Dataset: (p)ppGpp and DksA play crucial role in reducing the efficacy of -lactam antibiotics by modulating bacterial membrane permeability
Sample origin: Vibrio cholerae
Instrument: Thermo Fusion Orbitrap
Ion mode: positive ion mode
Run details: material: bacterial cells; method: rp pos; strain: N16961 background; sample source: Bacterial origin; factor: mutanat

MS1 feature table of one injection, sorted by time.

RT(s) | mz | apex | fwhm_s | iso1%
737 | 175.9884 | 8.0e3 | 32 | -
737 | 151.9746 | 5.4e3 | 11 | -
737 | 112.0758 | 5.0e3 | 64 | -
737 | 355.2821 | 4.9e3 | 39 | -
737 | 115.0867 | 4.7e3 | 20 | -
737 | 289.2374 | 4.5e3 | 34 | -
737 | 279.2725 | 3.9e3 | 9 | -
739 | 237.1823 | 1.0e4 | 62 | -
739 | 255.1955 | 5.8e3 | 41 | -
739 | 295.2243 | 5.7e3 | 28 | -
739 | 121.9887 | 5.2e3 | 11 | -
739 | 392.2877 | 4.5e3 | 12 | -
740 | 205.0119 | 1.7e4 | 41 | -
740 | 234.9462 | 7.3e3 | 66 | -
742 | 136.9896 | 1.9e4 | 90 | -
742 | 139.0546 | 1.2e4 | 46 | -
742 | 151.0052 | 3.6e3 | 21 | -
744 | 478.1463 | 9.7e3 | 91 | -
744 | 205.1223 | 5.4e3 | 91 | -
744 | 128.1071 | 4.6e3 | 20 | -
746 | 241.2048 | 7.0e3 | 12 | -
747 | 168.0080 | 1.1e4 | 53 | -
747 | 251.2370 | 4.8e3 | 16 | -
747 | 314.2772 | 4.6e3 | 14 | -
747 | 179.0226 | 3.4e3 | 9 | -
749 | 149.9974 | 1.6e4 | 84 | -
749 | 150.0059 | 1.4e4 | 59 | -
749 | 141.0910 | 1.3e4 | 25 | -
749 | 285.2425 | 1.2e4 | 91 | -
749 | 217.0319 | 1.2e4 | 41 | -
749 | 196.0029 | 1.0e4 | 82 | -
749 | 226.1591 | 6.1e3 | 25 | -
749 | 267.2320 | 5.5e3 | 73 | -
749 | 158.1257 | 4.0e3 | 9 | -
751 | 143.1431 | 5.8e3 | 14 | -
751 | 224.9563 | 3.5e3 | 14 | -
753 | 477.1463 | 2.9e4 | 107 | -
753 | 213.0006 | 9.2e3 | 48 | -
753 | 145.1224 | 4.0e3 | 25 | -
754 | 135.0233 | 2.6e4 | 62 | -
754 | 479.1433 | 8.7e3 | 55 | -
754 | 273.2061 | 7.4e3 | 98 | -
754 | 262.9830 | 5.6e3 | 35 | -
754 | 307.1123 | 4.9e3 | 12 | -
754 | 398.2415 | 4.2e3 | 11 | -
756 | 107.0284 | 7.9e3 | 46 | -
756 | 151.0067 | 5.6e3 | 43 | -
756 | 116.0166 | 5.1e3 | 32 | -
756 | 117.1023 | 4.7e3 | 23 | -
756 | 119.0704 | 3.7e3 | 21 | -
758 | 171.1014 | 7.3e3 | 18 | -
758 | 305.1904 | 6.5e3 | 48 | -
758 | 251.2007 | 5.1e3 | 39 | -
758 | 110.1047 | 4.2e3 | 21 | -
758 | 199.9845 | 3.8e3 | 16 | -
760 | 195.0993 | 6.3e3 | 43 | -
760 | 237.1852 | 6.0e3 | 85 | -
760 | 179.1066 | 4.6e3 | 7 | -
760 | 167.0682 | 4.4e3 | 46 | -
762 | 206.0668 | 4.8e3 | 28 | -
762 | 158.1257 | 4.3e3 | 46 | -
763 | 133.9662 | 3.9e3 | 20 | -
765 | 231.0112 | 5.7e3 | 64 | -
765 | 159.1128 | 4.6e3 | 25 | -
765 | 428.3818 | 4.4e3 | 59 | -
765 | 247.1121 | 4.2e3 | 18 | -
767 | 173.9848 | 5.2e3 | 43 | -
767 | 293.2880 | 3.9e3 | 18 | -
769 | 172.9788 | 5.2e3 | 12 | -
769 | 265.2163 | 4.7e3 | 52 | -
770 | 241.2048 | 8.1e3 | 16 | -
770 | 137.0595 | 5.9e3 | 43 | -
770 | 139.0503 | 5.4e3 | 27 | -
770 | 597.6781 | 4.8e3 | 25 | -
770 | 251.2370 | 4.0e3 | 16 | -
770 | 126.0423 | 3.9e3 | 20 | -
770 | 307.1123 | 3.8e3 | 12 | -
770 | 175.1109 | 3.7e3 | 11 | -
772 | 139.1393 | 4.4e3 | 50 | -
772 | 181.0841 | 4.2e3 | 55 | -
772 | 177.1274 | 3.9e3 | 16 | -
772 | 158.0965 | 3.9e3 | 23 | -
772 | 146.9740 | 3.3e3 | 18 | -
772 | 617.1978 | 3.2e3 | 12 | -
776 | 131.9505 | 5.3e3 | 66 | -
776 | 289.2375 | 4.7e3 | 9 | -
776 | 115.0867 | 4.5e3 | 23 | -
778 | 469.0992 | 7.7e3 | 32 | -
778 | 115.0388 | 6.3e3 | 23 | -
778 | 110.0602 | 3.7e3 | 27 | -
779 | 164.9775 | 6.0e3 | 105 | -
779 | 356.0695 | 5.3e3 | 14 | -
781 | 238.0789 | 7.2e3 | 55 | -
781 | 594.1584 | 5.1e3 | 68 | -
781 | 430.0886 | 5.0e3 | 46 | -
781 | 179.1067 | 4.6e3 | 16 | -
781 | 203.0591 | 4.4e3 | 16 | -
781 | 117.0741 | 3.6e3 | 21 | -
783 | 128.1152 | 5.3e3 | 36 | -
783 | 251.2007 | 4.6e3 | 29 | -
783 | 226.1591 | 4.5e3 | 27 | -
783 | 195.1016 | 3.8e3 | 12 | -
783 | 175.0359 | 3.2e3 | 11 | -
785 | 173.0288 | 1.9e4 | 61 | -
785 | 235.1905 | 5.3e3 | 12 | -
785 | 215.2006 | 3.9e3 | 34 | -
786 | 129.0541 | 6.8e3 | 75 | -
786 | 392.2878 | 5.3e3 | 30 | -
786 | 257.2112 | 5.2e3 | 80 | -
786 | 431.0858 | 4.3e3 | 18 | -
786 | 111.0554 | 3.6e3 | 22 | -
788 | 141.0910 | 1.7e4 | 43 | -
788 | 183.1016 | 1.1e4 | 66 | -
788 | 197.1173 | 5.4e3 | 82 | -
788 | 207.2108 | 4.4e3 | 19 | -
788 | 164.1362 | 4.1e3 | 35 | -
788 | 214.1884 | 4.0e3 | 14 | -
790 | 151.9746 | 5.3e3 | 76 | -
790 | 201.1122 | 5.0e3 | 43 | -
790 | 122.0894 | 4.8e3 | 36 | -
790 | 165.1387 | 4.3e3 | 39 | -
790 | 127.9794 | 4.0e3 | 23 | -
790 | 252.1887 | 3.8e3 | 39 | -
792 | 115.0382 | 5.8e3 | 16 | -
792 | 262.9831 | 5.4e3 | 20 | -
792 | 218.1832 | 4.2e3 | 35 | -
792 | 279.2725 | 3.8e3 | 16 | -
794 | 171.1016 | 8.4e3 | 53 | -
794 | 88.0395 | 5.4e3 | 52 | -
794 | 81.0449 | 4.0e3 | 11 | -
795 | 165.0910 | 2.2e4 | 43 | -
795 | 137.0596 | 6.6e3 | 20 | -
795 | 218.2196 | 4.8e3 | 18 | -
795 | 153.0071 | 4.5e3 | 23 | -
795 | 189.0006 | 4.0e3 | 34 | -
795 | 307.1123 | 4.0e3 | 27 | -
797 | 175.9852 | 4.1e3 | 13 | -
799 | 115.0387 | 7.4e3 | 27 | -
799 | 141.0659 | 5.2e3 | 59 | -
799 | 100.0394 | 4.4e3 | 7 | -
799 | 138.0545 | 3.3e3 | 14 | -
801 | 148.9758 | 3.7e4 | 27 | -
801 | 257.1359 | 4.5e3 | 16 | -
803 | 113.0235 | 3.9e3 | 12 | -
803 | 289.2374 | 3.9e3 | 16 | -
804 | 145.0860 | 5.4e3 | 62 | -
804 | 103.0391 | 4.6e3 | 11 | -
806 | 117.0547 | 4.5e3 | 11 | -
806 | 173.9615 | 3.8e3 | 12 | -
806 | 167.0684 | 3.6e3 | 32 | -
806 | 617.2010 | 3.4e3 | 7 | -
808 | 174.0761 | 5.1e3 | 12 | -
808 | 223.0966 | 5.0e3 | 92 | -
808 | 161.1173 | 4.1e3 | 20 | -
808 | 195.1017 | 3.9e3 | 16 | -
808 | 228.2039 | 3.1e3 | 16 | -
810 | 129.0547 | 8.2e3 | 37 | -
810 | 187.1693 | 4.4e3 | 12 | -
811 | 165.0910 | 2.4e4 | 18 | -
811 | 173.9848 | 4.7e3 | 48 | -
811 | 239.0763 | 4.7e3 | 12 | -
811 | 449.1218 | 4.6e3 | 18 | -
811 | 223.1604 | 3.5e3 | 11 | -
815 | 162.9914 | 2.9e4 | 11 | -
817 | 187.0080 | 5.5e3 | 48 | -
817 | 122.9295 | 4.6e3 | 18 | -
817 | 278.2328 | 4.5e3 | 9 | -
817 | 266.9780 | 3.1e3 | 23 | -
817 | 617.1976 | 3.0e3 | 12 | -
819 | 183.1015 | 1.0e4 | 20 | -
819 | 179.1057 | 5.4e3 | 30 | -
819 | 221.0845 | 5.1e3 | 18 | -
819 | 203.1067 | 4.9e3 | 73 | -
819 | 306.2428 | 4.3e3 | 23 | -
820 | 250.2014 | 4.7e3 | 14 | -
820 | 100.0394 | 4.1e3 | 9 | -
820 | 166.9860 | 3.7e3 | 16 | -
822 | 134.9869 | 3.6e3 | 18 | -
822 | 222.1125 | 3.4e3 | 14 | -
824 | 165.0910 | 2.9e4 | 18 | -
824 | 115.0388 | 7.5e3 | 21 | -
824 | 111.0554 | 4.9e3 | 16 | -
824 | 113.0234 | 3.6e3 | 12 | -
824 | 373.0807 | 3.3e3 | 27 | -
826 | 148.9758 | 3.7e4 | 14 | -
826 | 162.9914 | 2.7e4 | 16 | -
826 | 201.1121 | 4.5e3 | 23 | -
826 | 152.9975 | 3.4e3 | 11 | -
826 | 206.1985 | 3.3e3 | 21 | -
827 | 145.0860 | 5.3e3 | 20 | -
827 | 181.0020 | 3.8e3 | 11 | -
827 | 163.0754 | 3.5e3 | 20 | -
829 | 131.0339 | 3.3e3 | 12 | -
835 | 148.9757 | 3.7e4 | 11 | -
